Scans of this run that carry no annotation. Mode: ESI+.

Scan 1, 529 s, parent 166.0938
(83.057,13%)
(84.043,8%)
(111.059,16%)
(116.972,13%)
(124.087,100%)
(125.086,11%)
(148.086,17%)
(149.052,11%)
(149.074,19%)

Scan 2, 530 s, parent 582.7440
(80.947,100%)
(81.030,71%)
(82.942,57%)
(164.922,48%)
(184.888,57%)
(186.121,52%)
(227.815,48%)
(228.815,49%)
(235.023,45%)
(248.853,41%)
(273.695,70%)
(299.299,85%)
(331.236,42%)
(369.782,45%)
(446.827,58%)
(506.026,58%)
(525.865,46%)
(536.521,61%)

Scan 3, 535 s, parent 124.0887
(75.107,1%)
(83.060,1%)
(84.081,1%)
(124.087,100%)

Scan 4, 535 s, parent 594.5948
(90.975,13%)
(158.968,11%)
(184.891,12%)
(236.236,23%)
(252.263,10%)
(258.723,11%)
(264.268,93%)
(265.268,33%)
(284.815,16%)
(285.807,11%)
(291.115,9%)
(426.719,10%)
(511.106,10%)
(558.589,10%)
(559.555,14%)
(576.516,12%)
(576.572,100%)
(577.577,30%)

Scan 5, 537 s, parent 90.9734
(80.319,100%)
(88.005,69%)

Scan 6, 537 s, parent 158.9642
(90.976,100%)
(91.128,4%)
(91.982,6%)
(116.969,9%)
(117.039,6%)
(117.960,10%)

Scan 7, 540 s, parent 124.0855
(83.059,2%)
(84.045,1%)
(101.947,1%)
(108.044,1%)
(115.962,1%)
(124.087,100%)

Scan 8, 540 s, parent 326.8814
(90.976,100%)
(92.987,6%)
(116.957,8%)
(117.089,5%)
(151.133,7%)
(158.964,38%)
(169.022,10%)
(192.029,5%)
(212.876,6%)
(219.872,7%)
(241.101,6%)
(252.978,8%)
(256.915,8%)
(260.863,6%)
(260.888,5%)
(261.900,25%)
(279.727,7%)
(286.869,6%)

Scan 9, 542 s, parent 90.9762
(74.936,48%)
(88.006,100%)

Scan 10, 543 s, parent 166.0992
(80.949,7%)
(84.043,7%)
(85.047,13%)
(98.070,7%)
(107.061,4%)
(124.087,71%)
(125.093,12%)
(137.068,5%)
(148.084,8%)
(150.066,4%)
(150.106,6%)
(166.099,100%)

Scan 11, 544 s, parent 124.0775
(82.064,45%)
(83.061,100%)
(115.961,34%)
(116.968,53%)

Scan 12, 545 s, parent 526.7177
(184.888,16%)
(188.915,6%)
(190.904,100%)
(190.978,6%)
(191.908,10%)
(208.912,31%)
(208.991,5%)
(216.924,7%)
(226.951,8%)
(252.869,10%)
(258.004,7%)
(287.980,6%)
(320.865,7%)
(322.767,5%)
(393.172,5%)
(456.840,6%)
(523.595,11%)
(524.333,14%)

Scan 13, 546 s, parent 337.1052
(111.117,3%)
(145.044,4%)
(152.012,8%)
(197.864,5%)
(203.061,4%)
(227.195,4%)
(244.838,4%)
(254.109,3%)
(291.875,5%)
(334.995,4%)
(335.120,4%)
(335.154,4%)
(335.183,4%)
(335.227,6%)
(337.104,100%)

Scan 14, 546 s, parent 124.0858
(83.062,1%)
(84.054,1%)
(96.937,1%)
(108.042,1%)
(115.951,1%)
(124.087,100%)

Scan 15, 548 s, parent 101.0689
(98.010,12%)
(101.069,100%)

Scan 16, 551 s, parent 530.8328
(79.064,8%)
(80.949,13%)
(81.032,13%)
(90.977,13%)
(158.966,30%)
(184.887,24%)
(190.903,39%)
(191.901,16%)
(192.904,18%)
(226.953,100%)
(228.076,8%)
(234.940,9%)
(280.872,9%)
(337.848,9%)
(368.996,8%)
(461.342,10%)
(515.996,11%)
(529.319,9%)

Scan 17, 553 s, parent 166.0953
(84.057,10%)
(108.046,6%)
(108.065,6%)
(123.096,11%)
(124.087,54%)
(125.090,8%)
(126.088,5%)
(137.966,5%)
(148.091,12%)
(149.094,5%)
(166.099,100%)

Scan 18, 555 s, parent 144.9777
(103.954,2%)
(121.966,100%)
(122.970,2%)
(123.963,5%)
(131.962,10%)
(144.981,14%)

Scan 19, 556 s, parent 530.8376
(90.976,27%)
(158.965,36%)
(184.890,13%)
(190.899,31%)
(191.900,13%)
(193.954,9%)
(196.863,9%)
(209.909,8%)
(226.949,100%)
(270.978,11%)
(284.820,10%)
(346.792,12%)
(347.282,9%)
(362.920,13%)
(466.013,8%)
(484.969,9%)
(506.733,9%)
(529.147,8%)

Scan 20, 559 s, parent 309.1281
(82.942,7%)
(90.978,27%)
(108.054,6%)
(140.954,6%)
(140.979,8%)
(148.938,9%)
(171.061,6%)
(172.960,6%)
(172.983,8%)
(175.001,7%)
(184.888,16%)
(196.201,6%)
(209.116,6%)
(241.044,6%)
(242.854,5%)
(259.050,7%)
(270.113,5%)
(309.130,100%)

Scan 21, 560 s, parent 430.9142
(90.975,14%)
(134.046,4%)
(151.016,5%)
(158.963,17%)
(162.899,4%)
(187.072,3%)
(190.905,6%)
(226.953,100%)
(240.951,4%)
(252.883,5%)
(265.973,4%)
(290.946,3%)
(332.858,4%)
(362.939,5%)
(428.209,4%)
(428.306,5%)
(429.280,12%)
(429.316,5%)

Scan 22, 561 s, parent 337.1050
(133.993,3%)
(142.938,3%)
(184.889,6%)
(190.898,11%)
(213.095,4%)
(253.973,3%)
(265.157,5%)
(295.185,2%)
(337.104,100%)

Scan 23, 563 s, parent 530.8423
(90.975,44%)
(109.097,11%)
(158.966,33%)
(172.127,12%)
(184.889,16%)
(190.904,12%)
(191.898,10%)
(216.917,15%)
(226.951,100%)
(233.979,12%)
(256.981,9%)
(294.941,9%)
(302.186,10%)
(362.925,17%)
(388.257,11%)
(465.854,10%)
(528.258,11%)
(530.849,10%)

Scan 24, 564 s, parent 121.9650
(80.939,10%)
(121.965,100%)

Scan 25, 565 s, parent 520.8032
(90.974,58%)
(107.965,21%)
(132.980,21%)
(184.888,34%)
(190.026,34%)
(190.902,27%)
(191.022,20%)
(216.923,100%)
(226.897,22%)
(226.952,97%)
(286.813,23%)
(293.149,32%)
(298.339,32%)
(299.978,21%)
(352.810,21%)
(371.029,24%)
(456.978,21%)
(518.420,29%)

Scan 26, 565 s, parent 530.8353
(90.977,39%)
(132.985,9%)
(158.967,24%)
(183.006,7%)
(190.864,5%)
(190.892,6%)
(195.103,7%)
(198.039,9%)
(216.924,9%)
(226.907,5%)
(226.952,100%)
(235.907,6%)
(246.921,6%)
(362.925,10%)
(364.934,7%)
(366.240,6%)
(458.975,6%)
(487.810,6%)

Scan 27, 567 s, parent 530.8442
(90.976,47%)
(121.949,8%)
(137.054,4%)
(158.965,18%)
(163.002,5%)
(184.891,6%)
(190.902,7%)
(196.864,8%)
(200.944,4%)
(226.952,100%)
(227.954,11%)
(233.068,5%)
(253.780,5%)
(307.929,5%)
(326.878,7%)
(362.239,5%)
(362.934,8%)
(442.988,4%)

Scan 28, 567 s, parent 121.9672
(82.062,7%)
(121.965,100%)

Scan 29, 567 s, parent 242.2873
(93.065,6%)
(157.077,5%)
(158.976,5%)
(168.137,4%)
(171.065,6%)
(172.986,8%)
(175.957,4%)
(184.888,8%)
(202.896,4%)
(234.913,4%)
(242.285,100%)

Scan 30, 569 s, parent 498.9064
(87.976,9%)
(90.978,24%)
(102.074,8%)
(158.965,36%)
(186.903,7%)
(190.928,7%)
(193.045,9%)
(203.059,8%)
(226.951,100%)
(282.766,10%)
(284.821,14%)
(328.943,8%)
(333.132,8%)
(362.922,9%)
(364.869,13%)
(400.248,7%)
(457.266,9%)
(496.313,9%)

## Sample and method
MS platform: impact
Method: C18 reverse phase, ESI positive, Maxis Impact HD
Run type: blank
Study: Malawi Legume Study
